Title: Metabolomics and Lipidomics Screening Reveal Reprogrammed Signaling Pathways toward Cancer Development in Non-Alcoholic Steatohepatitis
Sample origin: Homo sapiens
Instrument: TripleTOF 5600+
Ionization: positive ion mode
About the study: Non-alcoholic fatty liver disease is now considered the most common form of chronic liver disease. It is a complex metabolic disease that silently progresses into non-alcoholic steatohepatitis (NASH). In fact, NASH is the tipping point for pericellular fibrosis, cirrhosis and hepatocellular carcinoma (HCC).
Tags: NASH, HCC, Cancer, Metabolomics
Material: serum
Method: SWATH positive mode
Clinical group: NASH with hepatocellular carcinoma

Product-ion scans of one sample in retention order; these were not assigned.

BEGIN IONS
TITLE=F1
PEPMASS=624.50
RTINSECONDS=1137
341.3019 29
355.0693 40
610.1854 57
611.1798 41
612.1696 34
616.1745 40
617.1753 20
619.3849 100
620.3833 47
621.3868 26
END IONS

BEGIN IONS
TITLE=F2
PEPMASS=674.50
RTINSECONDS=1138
227.2002 69
341.0165 68
429.0864 71
616.1812 97
651.4070 79
654.4500 100
655.3281 75
663.3862 96
664.4691 66
665.4333 74
END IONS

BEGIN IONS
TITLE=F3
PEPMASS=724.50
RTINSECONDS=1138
184.0731 80
185.0754 7
703.5786 100
704.5810 49
705.5857 15
706.5855 8
708.4892 9
709.4622 8
717.5712 8
719.3961 10
END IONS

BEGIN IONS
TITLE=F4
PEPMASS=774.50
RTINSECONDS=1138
184.0706 100
756.5558 89
758.2211 37
758.5626 29
759.2266 34
763.4260 44
764.4425 29
767.4607 30
768.4813 35
769.5062 44
END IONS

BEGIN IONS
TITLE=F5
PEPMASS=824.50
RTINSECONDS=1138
184.0714 35
804.5412 14
806.5712 100
807.4500 21
807.5694 32
808.5693 26
811.4710 49
812.4819 21
817.4987 16
820.5112 23
END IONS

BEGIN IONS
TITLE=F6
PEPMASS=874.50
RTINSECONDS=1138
603.5244 42
851.5037 60
855.5183 100
856.5004 46
861.5598 35
862.6065 59
863.4958 40
864.6289 44
869.5518 44
870.7393 34
END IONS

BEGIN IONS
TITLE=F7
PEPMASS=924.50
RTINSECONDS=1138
627.5389 61
752.3189 69
900.5453 63
900.8636 75
901.5204 70
904.5420 73
913.5754 68
918.6048 100
919.5458 78
921.9871 78
END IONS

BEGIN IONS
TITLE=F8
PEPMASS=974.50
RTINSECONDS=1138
951.5386 53
951.6542 53
952.4150 53
954.5343 100
956.4738 53
960.6440 98
962.6137 50
966.6233 53
969.4323 72
970.5613 53
END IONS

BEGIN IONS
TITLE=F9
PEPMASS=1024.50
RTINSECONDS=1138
976.1138 72
1001.1738 66
1004.1117 66
1005.4323 83
1006.6447 73
1013.6735 64
1014.6020 91
1015.6509 80
1018.7036 100
1021.5687 60
END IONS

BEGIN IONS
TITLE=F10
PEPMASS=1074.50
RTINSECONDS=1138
1051.2642 66
1055.6599 58
1056.3759 83
1057.5399 58
1057.9890 79
1061.7253 63
1065.5104 75
1068.7042 71
1070.0752 67
1071.5175 100
END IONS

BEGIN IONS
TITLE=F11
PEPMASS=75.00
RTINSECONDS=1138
53.0019 12
53.0379 6
55.0540 4
58.0292 13
59.0500 100
60.0495 10
61.0288 9
69.0439 26
70.0637 6
72.0811 5
END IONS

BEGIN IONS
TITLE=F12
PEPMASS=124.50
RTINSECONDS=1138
58.0648 35
59.0506 31
59.0736 18
65.0386 13
72.0833 11
73.0661 18
108.0800 13
118.0868 100
119.0907 18
121.0298 11
END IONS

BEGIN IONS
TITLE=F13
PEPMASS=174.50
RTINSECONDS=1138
55.0545 16
102.0925 17
105.0709 17
107.0499 17
135.0458 23
135.1017 23
149.0238 45
158.0992 20
158.1543 100
162.1130 21
END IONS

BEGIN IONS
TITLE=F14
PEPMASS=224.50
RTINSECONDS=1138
133.0992 25
149.0235 87
159.0668 23
177.0526 17
205.1584 100
207.1684 22
217.1062 32
219.1754 18
220.1829 27
222.1139 29
END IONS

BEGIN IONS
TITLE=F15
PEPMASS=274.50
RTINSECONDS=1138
57.0697 5
111.0433 4
121.0264 4
129.0538 8
149.0230 100
150.0266 11
185.1175 8
205.0859 7
256.2998 9
259.1937 5
END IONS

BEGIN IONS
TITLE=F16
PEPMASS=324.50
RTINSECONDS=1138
58.0643 15
91.0530 43
147.0806 23
163.0752 23
240.2672 100
241.2723 22
279.2313 27
297.2436 13
304.2992 31
313.2408 24
END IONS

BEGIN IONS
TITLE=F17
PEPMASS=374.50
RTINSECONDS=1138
149.0230 79
163.0742 100
199.0739 32
299.1612 68
329.2476 24
347.2583 26
351.1936 51
355.0749 30
355.2817 39
365.2741 25
END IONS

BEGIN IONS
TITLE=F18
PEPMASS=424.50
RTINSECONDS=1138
85.0279 100
144.1027 18
227.2004 20
367.2829 58
389.2687 28
400.3422 55
401.3493 38
407.2742 21
408.2850 22
411.2507 20
END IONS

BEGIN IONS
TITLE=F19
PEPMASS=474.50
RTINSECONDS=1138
184.0738 82
221.0440 63
227.2007 84
341.0189 100
341.3073 72
369.1917 81
445.1192 96
461.3258 61
463.3409 58
467.2620 58
END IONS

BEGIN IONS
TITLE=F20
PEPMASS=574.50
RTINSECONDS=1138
157.1216 100
341.3020 86
550.6278 92
551.6302 51
559.4659 48
561.3173 89
562.3308 45
565.3304 64
569.3203 85
571.3401 55
END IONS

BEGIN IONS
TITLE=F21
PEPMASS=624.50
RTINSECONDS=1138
341.3066 32
355.0700 40
600.4551 19
610.1841 75
611.1844 54
612.1799 40
616.1740 61
619.3838 100
620.3835 53
621.3794 24
END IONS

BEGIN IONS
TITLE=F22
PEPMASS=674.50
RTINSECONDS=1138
184.0755 63
227.2014 63
341.0226 84
429.0973 98
616.1785 100
658.4357 62
663.4510 50
664.4413 98
665.4788 54
672.3478 50
END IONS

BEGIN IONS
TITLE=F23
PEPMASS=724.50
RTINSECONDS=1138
184.0743 80
185.0773 7
682.4540 7
703.5807 100
704.5773 46
705.5827 12
711.4499 6
718.5556 7
719.3838 10
720.5120 7
END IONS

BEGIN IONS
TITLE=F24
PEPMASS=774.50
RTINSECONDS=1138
184.0733 91
752.5094 37
756.5506 100
757.5571 46
758.2202 41
760.2260 33
765.4802 33
767.4540 40
768.4677 36
769.4406 39
END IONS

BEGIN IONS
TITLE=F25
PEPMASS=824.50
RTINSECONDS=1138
184.0724 23
803.0258 13
805.4742 22
806.5562 100
807.4559 14
807.5780 39
809.5440 15
811.4882 36
812.4958 22
820.5494 17
END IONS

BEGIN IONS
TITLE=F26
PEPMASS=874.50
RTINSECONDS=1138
852.6606 35
854.5764 35
855.5181 100
859.0077 34
859.5134 54
862.5930 38
866.5263 33
869.5760 63
870.5349 71
872.5353 58
END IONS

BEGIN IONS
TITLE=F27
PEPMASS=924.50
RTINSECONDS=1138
627.5312 76
692.3903 71
828.2719 88
906.2725 71
909.2642 56
911.5328 56
913.5924 59
919.6106 67
921.5318 67
922.5621 100
END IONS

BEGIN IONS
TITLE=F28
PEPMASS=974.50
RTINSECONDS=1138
678.3794 41
900.1996 50
918.1921 46
957.6186 100
960.5535 37
961.5204 67
962.5201 48
963.5555 45
971.5609 60
972.3616 41
END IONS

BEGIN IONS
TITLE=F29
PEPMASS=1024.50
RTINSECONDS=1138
677.2608 67
974.0974 53
1003.5524 91
1005.6428 63
1008.8518 72
1009.5922 96
1011.6168 72
1014.9879 100
1016.6777 82
1018.5413 91
END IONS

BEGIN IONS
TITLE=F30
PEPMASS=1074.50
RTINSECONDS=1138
960.1797 42
1051.5768 84
1051.7787 47
1052.2031 69
1053.5930 70
1055.0818 52
1061.6793 44
1063.4517 52
1068.5664 50
1071.5123 100
END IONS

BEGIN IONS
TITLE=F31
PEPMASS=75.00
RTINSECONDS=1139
53.0026 13
53.0387 5
59.0496 100
60.0495 8
60.0818 6
61.0285 9
69.0454 19
70.0655 8
72.0437 4
END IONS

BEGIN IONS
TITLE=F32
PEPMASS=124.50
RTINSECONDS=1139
58.0663 68
59.0496 32
59.0731 15
65.0392 17
73.0655 29
91.0558 14
93.0356 12
93.0587 13
107.0690 15
118.0863 100
END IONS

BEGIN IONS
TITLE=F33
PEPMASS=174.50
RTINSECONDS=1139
73.0650 21
91.0543 26
133.0673 20
135.0448 25
135.1055 25
149.0224 51
158.1526 100
162.1137 22
163.0363 23
163.1199 19
END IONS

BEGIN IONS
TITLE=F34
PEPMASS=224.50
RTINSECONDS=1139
133.0973 24
149.0230 100
159.0670 22
165.0589 23
177.0540 23
205.1568 82
206.1593 22
214.2494 23
217.1046 25
220.1807 21
END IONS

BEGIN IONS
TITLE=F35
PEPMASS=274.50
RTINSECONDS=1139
57.0690 5
129.0536 10
147.1134 4
149.0224 100
150.0263 11
185.1165 10
205.0858 7
256.2990 8
259.1906 7
END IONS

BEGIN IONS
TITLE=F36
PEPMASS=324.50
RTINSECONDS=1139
58.0642 21
91.0521 59
147.0789 23
163.0756 19
240.2686 100
241.2710 21
279.2306 47
304.3018 36
313.2392 25
319.2282 23
END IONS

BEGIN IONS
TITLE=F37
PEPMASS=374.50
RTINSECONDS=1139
149.0240 71
163.0764 100
199.0747 34
299.1629 57
329.2510 32
349.2977 24
351.1933 43
355.2832 41
365.2869 42
367.2275 40
END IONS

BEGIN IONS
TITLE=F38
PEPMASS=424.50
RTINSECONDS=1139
85.0279 100
144.1027 18
367.2873 40
385.3156 15
389.2695 23
400.3424 52
401.3423 38
407.2798 14
409.2948 18
411.2502 22
END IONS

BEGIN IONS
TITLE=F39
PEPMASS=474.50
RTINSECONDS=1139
227.1980 88
341.0176 98
341.3018 77
417.2943 60
445.1171 84
455.2154 67
457.2836 83
459.3174 100
461.3274 76
465.2552 66
END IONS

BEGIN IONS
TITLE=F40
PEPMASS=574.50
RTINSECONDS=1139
157.1199 100
341.3028 66
550.6281 95
559.4656 63
561.3016 56
562.3262 55
565.3325 63
569.3239 92
571.3338 73
572.3381 47
END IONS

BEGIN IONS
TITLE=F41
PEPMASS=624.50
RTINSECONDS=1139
341.3059 16
355.0686 28
610.1889 43
611.1863 25
612.1872 18
615.4432 16
616.1818 28
619.3847 100
620.3929 38
621.3815 30
END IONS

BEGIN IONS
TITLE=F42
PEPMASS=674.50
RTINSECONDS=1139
429.0873 52
616.1789 100
617.1855 51
651.4179 47
652.4100 60
653.4193 57
659.4167 75
660.3579 68
663.4219 59
665.4437 59
END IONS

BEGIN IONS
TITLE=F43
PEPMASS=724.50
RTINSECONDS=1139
184.0741 67
185.0767 6
682.4566 9
703.5756 100
704.5815 56
705.5834 14
708.4696 8
709.4204 6
718.5491 8
719.4053 8
END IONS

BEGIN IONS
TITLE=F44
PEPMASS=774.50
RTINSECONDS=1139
184.0716 73
752.5137 39
756.5491 100
757.5511 75
758.2258 74
759.4454 35
760.2276 45
763.4184 40
765.4630 34
767.4647 67
END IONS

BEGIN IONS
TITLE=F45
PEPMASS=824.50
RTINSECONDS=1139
184.0712 41
802.5020 18
804.5425 15
806.5706 100
807.5605 68
808.5023 17
811.4681 39
812.4877 30
817.5601 16
820.5311 30
END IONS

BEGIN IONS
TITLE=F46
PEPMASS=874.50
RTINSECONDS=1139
551.5008 42
577.5220 72
579.5374 44
852.8095 69
855.5098 100
855.5774 77
857.5043 45
861.4891 43
870.5389 64
872.5403 59
END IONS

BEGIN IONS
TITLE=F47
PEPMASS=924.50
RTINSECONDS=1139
692.3839 61
901.5411 61
906.2721 55
907.4990 67
908.2363 51
908.5297 92
918.5358 87
920.6207 55
922.0006 68
922.5558 100
END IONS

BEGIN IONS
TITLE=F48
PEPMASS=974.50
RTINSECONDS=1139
616.1816 45
848.2231 57
951.5827 42
956.5931 67
958.4175 60
960.1674 71
961.5245 100
966.1558 62
967.5257 65
972.1365 53
END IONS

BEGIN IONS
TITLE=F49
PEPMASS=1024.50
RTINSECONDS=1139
1002.5813 38
1003.5446 51
1007.6198 48
1009.6051 57
1010.6711 50
1015.6186 29
1016.5738 100
1018.0963 48
1019.6309 33
1021.5489 33
END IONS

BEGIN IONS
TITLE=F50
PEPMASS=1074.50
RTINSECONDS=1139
960.1299 52
994.1005 37
1055.5179 42
1061.6161 42
1062.6167 52
1064.6459 36
1070.3582 47
1070.5383 52
1071.5010 62
1072.5177 100
END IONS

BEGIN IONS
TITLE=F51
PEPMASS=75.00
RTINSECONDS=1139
53.0015 15
53.0393 11
59.0487 100
60.0476 9
60.0799 7
61.0315 9
69.0444 20
70.0617 8
72.0786 4
END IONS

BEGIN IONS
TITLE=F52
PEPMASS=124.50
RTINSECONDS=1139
55.0525 19
58.0639 100
59.0484 49
59.0711 29
65.0377 26
72.0799 18
73.0638 36
91.0545 17
118.0853 93
121.0298 18
END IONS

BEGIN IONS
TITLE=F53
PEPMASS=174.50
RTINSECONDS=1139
102.0934 15
135.0448 22
135.1050 17
149.0233 38
153.0946 17
157.0949 15
158.1022 18
158.1520 100
163.0389 15
163.1205 19
END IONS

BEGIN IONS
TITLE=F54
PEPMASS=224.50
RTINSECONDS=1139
91.0540 25
149.0214 98
159.0637 33
177.1268 24
205.1566 100
206.1635 26
207.1611 25
219.1780 23
220.1803 41
222.1130 26
END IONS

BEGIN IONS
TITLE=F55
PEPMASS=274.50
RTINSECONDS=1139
57.0698 4
129.0535 7
149.0229 100
150.0269 12
185.1170 9
205.0840 8
256.2993 11
259.1946 5
END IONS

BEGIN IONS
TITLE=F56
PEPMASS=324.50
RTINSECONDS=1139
58.0632 17
91.0523 55
147.0787 29
240.2682 100
241.2704 16
279.2313 56
297.2428 28
304.3008 31
313.2386 26
319.2273 19
END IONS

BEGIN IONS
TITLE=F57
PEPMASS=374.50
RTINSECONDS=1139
147.0699 27
149.0220 98
163.0759 100
199.0711 28
299.1630 61
341.2664 26
351.1949 49
355.2812 38
356.2961 26
365.2228 32
END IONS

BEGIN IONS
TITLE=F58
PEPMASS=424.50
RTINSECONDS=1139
60.0801 17
85.0279 100
144.1012 16
367.2852 41
389.2672 19
400.3416 41
401.3433 22
409.2980 20
411.2538 16
413.2521 17
END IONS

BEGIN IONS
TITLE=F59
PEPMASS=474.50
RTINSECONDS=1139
184.0725 64
227.2000 79
341.0133 100
341.3041 96
429.0888 66
445.1173 69
445.3283 55
455.2204 55
459.3126 88
465.2496 67
END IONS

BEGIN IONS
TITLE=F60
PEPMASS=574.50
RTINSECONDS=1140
157.1234 87
341.3065 60
550.6331 100
551.6297 63
559.4747 83
561.3146 98
562.3234 70
563.3330 64
565.3322 95
567.3710 64
END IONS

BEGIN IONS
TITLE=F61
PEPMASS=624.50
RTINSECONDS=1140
341.3057 24
355.0732 41
607.3759 19
610.1846 60
611.1857 43
612.1880 29
616.1819 44
619.3849 100
620.3878 45
621.3824 20
END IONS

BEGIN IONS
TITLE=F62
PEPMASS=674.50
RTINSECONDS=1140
429.0856 78
616.1696 100
651.3991 59
652.4150 53
654.4246 78
655.3512 74
664.4453 99
665.3777 56
665.4581 65
671.3613 51
END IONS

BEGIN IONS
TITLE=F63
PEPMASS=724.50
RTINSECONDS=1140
184.0721 68
703.5753 100
704.5762 50
705.5771 16
708.4828 11
709.4307 14
712.4647 7
717.5530 8
718.5270 7
719.4140 8
END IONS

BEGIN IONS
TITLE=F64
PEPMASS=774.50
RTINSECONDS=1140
184.0712 97
756.5514 78
757.5580 35
758.2155 66
758.5532 39
759.2251 48
760.2112 33
767.4584 100
768.4460 42
768.5326 32
END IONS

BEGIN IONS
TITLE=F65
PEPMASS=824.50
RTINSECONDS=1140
184.0720 21
804.5471 15
805.5586 13
806.5757 100
807.4605 14
807.5654 44
808.6069 14
811.4778 37
812.5071 23
813.4899 17
END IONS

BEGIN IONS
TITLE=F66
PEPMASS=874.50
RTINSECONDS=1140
851.5132 30
853.8071 41
855.5172 100
857.5270 30
862.6132 45
867.3695 33
867.4907 35
869.5818 40
870.5743 66
871.2501 30
END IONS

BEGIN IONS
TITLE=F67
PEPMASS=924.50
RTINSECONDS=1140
627.5258 77
812.2873 84
874.5092 82
903.5433 77
907.2598 83
910.5402 99
915.5172 86
919.5654 68
921.9980 93
922.5692 100
END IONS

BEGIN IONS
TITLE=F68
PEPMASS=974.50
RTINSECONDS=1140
616.1743 59
846.2516 72
900.2142 100
920.1673 70
951.5427 58
957.5308 82
960.1291 77
963.5495 69
966.5432 66
972.1390 69
END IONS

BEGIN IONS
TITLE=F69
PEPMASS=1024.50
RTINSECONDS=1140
960.1589 100
1001.6237 63
1002.0866 64
1005.1736 55
1005.5510 79
1006.6652 64
1007.5881 52
1015.5111 63
1018.6726 48
1021.4200 56
END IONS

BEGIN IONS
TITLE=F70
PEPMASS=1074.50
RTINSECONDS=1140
676.4196 47
1052.7723 38
1053.5854 38
1053.7147 39
1054.5447 51
1055.5303 38
1059.5281 32
1064.6283 82
1071.7401 100
1072.4891 34
END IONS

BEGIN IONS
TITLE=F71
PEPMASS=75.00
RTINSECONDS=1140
53.0012 11
53.0363 6
55.0521 5
58.0655 6
59.0488 100
60.0511 18
61.0321 11
69.0427 21
72.0811 5
73.0618 8
END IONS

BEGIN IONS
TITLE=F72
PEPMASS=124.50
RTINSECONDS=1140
58.0640 63
59.0486 38
59.0723 18
60.0460 14
65.0383 21
72.0803 16
73.0637 22
118.0859 100
119.0846 17
121.0282 16
END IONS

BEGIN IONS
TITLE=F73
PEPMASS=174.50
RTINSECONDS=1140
73.0647 24
93.0671 18
102.0897 30
135.0436 45
135.1006 29
149.0244 44
158.0914 22
158.1547 100
163.1249 20
171.1019 17
END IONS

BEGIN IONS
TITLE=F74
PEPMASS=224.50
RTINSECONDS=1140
57.0692 21
91.0526 25
95.0834 21
149.0220 91
159.0673 33
205.1553 100
206.1581 24
207.1682 31
217.1042 23
220.1772 42
END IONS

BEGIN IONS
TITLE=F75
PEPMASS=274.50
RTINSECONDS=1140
121.0288 4
129.0555 6
149.0241 100
150.0272 16
185.1174 5
205.0885 6
256.3032 8
END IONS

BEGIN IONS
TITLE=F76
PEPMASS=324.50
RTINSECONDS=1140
58.0650 17
91.0546 61
147.0797 29
240.2693 100
241.2724 21
279.2330 66
297.2469 24
304.3002 24
313.2410 27
319.2271 30
END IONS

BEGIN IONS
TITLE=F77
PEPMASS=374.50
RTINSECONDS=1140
149.0231 74
163.0754 100
279.2338 32
299.1597 55
341.2502 34
351.1990 33
353.2287 28
355.2825 66
365.1349 32
367.2242 33
END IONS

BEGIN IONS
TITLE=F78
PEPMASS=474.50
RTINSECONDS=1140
184.0727 60
227.1979 91
341.0174 100
341.3048 83
417.3003 80
443.2784 61
445.1172 93
451.3366 64
455.2207 62
459.3259 62
END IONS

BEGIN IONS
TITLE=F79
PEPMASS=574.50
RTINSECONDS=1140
157.1212 80
550.6298 100
551.6325 64
553.3419 53
561.3116 91
562.3278 92
563.3331 76
569.3235 71
571.3297 68
572.3446 59
END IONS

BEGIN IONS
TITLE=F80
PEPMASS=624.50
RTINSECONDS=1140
341.3037 21
355.0677 43
603.3889 20
610.1860 64
611.1848 36
612.1835 30
616.1758 48
619.3843 100
620.3871 46
621.3856 31
END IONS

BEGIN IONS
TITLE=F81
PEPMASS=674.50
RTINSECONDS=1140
341.0169 58
429.0864 78
616.1748 100
653.4255 66
654.1307 58
654.4352 75
659.3979 83
663.4204 56
664.4540 68
666.4390 57
END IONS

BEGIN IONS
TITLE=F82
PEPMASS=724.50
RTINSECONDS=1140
133.0847 8
184.0729 100
227.2004 8
702.4978 9
703.5756 91
704.5739 52
705.5794 10
708.4745 10
709.4500 9
719.4062 9
END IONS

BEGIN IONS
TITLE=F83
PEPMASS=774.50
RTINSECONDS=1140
184.0740 85
755.5111 37
756.5432 100
757.5576 50
758.2228 67
759.5093 42
765.4310 46
767.4578 83
768.4497 64
769.4202 33
END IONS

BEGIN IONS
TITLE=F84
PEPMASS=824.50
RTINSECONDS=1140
184.0749 33
803.5261 19
804.5259 17
806.5732 100
807.5664 56
808.5731 20
811.4897 54
812.5009 19
814.4672 16
820.5435 18
END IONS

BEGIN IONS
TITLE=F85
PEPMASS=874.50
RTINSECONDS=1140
616.1710 53
852.8058 50
855.5290 75
856.5396 78
862.6104 52
863.5031 49
864.7587 51
869.5558 100
871.5432 54
872.3675 45
END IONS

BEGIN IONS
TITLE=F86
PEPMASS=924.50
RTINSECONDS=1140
694.3705 76
750.3445 63
828.2659 57
900.5367 73
901.4816 59
905.5026 81
907.2555 62
914.5682 62
920.5101 82
922.5531 100
END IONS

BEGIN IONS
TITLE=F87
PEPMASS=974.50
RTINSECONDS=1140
546.5102 79
694.3709 97
844.2294 89
900.1638 83
954.5732 94
963.5984 86
964.6262 76
965.6597 85
966.5273 100
968.6261 86
END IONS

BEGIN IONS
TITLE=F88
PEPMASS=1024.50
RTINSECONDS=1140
741.5154 65
1003.6572 100
1004.6495 79
1009.5704 73
1012.6188 83
1014.5757 97
1015.5595 90
1019.0683 90
1021.6442 62
1022.5697 69
END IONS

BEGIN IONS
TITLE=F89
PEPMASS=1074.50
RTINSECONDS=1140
1052.5890 100
1053.6467 39
1054.3619 71
1054.6503 77
1060.6255 45
1063.8007 39
1065.2327 39
1066.6456 65
1069.3522 58
1071.5261 69
END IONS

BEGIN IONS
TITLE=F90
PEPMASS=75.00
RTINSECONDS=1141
53.0022 11
53.0379 8
58.0292 6
59.0507 100
60.0523 8
61.0303 16
69.0442 14
73.0655 4
END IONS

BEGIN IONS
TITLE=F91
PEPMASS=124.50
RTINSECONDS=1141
58.0650 76
59.0496 41
59.0736 22
65.0386 18
73.0647 21
91.0541 23
114.0894 16
118.0863 100
119.0892 15
121.0285 33
END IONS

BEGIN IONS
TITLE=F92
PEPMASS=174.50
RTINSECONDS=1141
59.0485 26
73.0639 26
91.0545 21
93.0618 35
105.0701 19
107.0503 28
135.0440 32
149.0233 49
152.0628 23
158.1541 100
END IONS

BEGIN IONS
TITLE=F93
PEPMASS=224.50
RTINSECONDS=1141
77.0384 22
91.0542 27
121.0275 21
145.1038 24
149.0234 100
159.0647 29
205.1587 77
206.1631 26
207.1704 32
220.1845 30
END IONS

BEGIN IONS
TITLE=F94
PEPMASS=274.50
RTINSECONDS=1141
57.0695 8
95.0844 5
121.0283 6
129.0534 8
149.0227 100
150.0259 13
185.1142 10
205.0877 7
256.2979 11
270.2924 6
END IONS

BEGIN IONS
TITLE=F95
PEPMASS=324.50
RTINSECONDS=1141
58.0659 21
91.0547 68
147.0802 40
240.2688 100
241.2740 20
279.2349 82
297.2453 32
304.3023 43
313.2411 19
319.2292 50
END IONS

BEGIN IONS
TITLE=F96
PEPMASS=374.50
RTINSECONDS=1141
149.0219 78
163.0741 100
259.1972 26
299.1614 44
341.2557 36
351.1984 38
355.2842 73
366.2881 29
369.2349 27
371.2412 28
END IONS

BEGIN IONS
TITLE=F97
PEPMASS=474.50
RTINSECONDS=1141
184.0705 55
227.2004 96
341.0159 63
341.3050 100
369.1966 52
429.0880 58
445.1229 57
452.3209 53
457.2396 67
465.2483 62
END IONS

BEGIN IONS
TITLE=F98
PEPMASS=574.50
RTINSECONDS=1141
157.1207 43
550.6257 61
551.6255 21
559.4737 35
561.3221 32
562.3290 100
563.3263 49
565.3308 31
569.3287 27
571.3307 33
END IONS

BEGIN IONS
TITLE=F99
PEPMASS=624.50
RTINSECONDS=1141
355.0662 35
610.1789 62
611.1821 48
612.1750 28
615.4339 26
616.1710 47
617.1764 27
619.3770 100
620.3856 38
621.3762 27
END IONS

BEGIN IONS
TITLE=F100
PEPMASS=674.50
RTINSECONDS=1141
429.0899 61
616.1757 100
653.4520 51
654.4264 62
655.3046 37
659.4005 48
661.4122 37
663.4314 46
664.4654 76
671.4637 37
END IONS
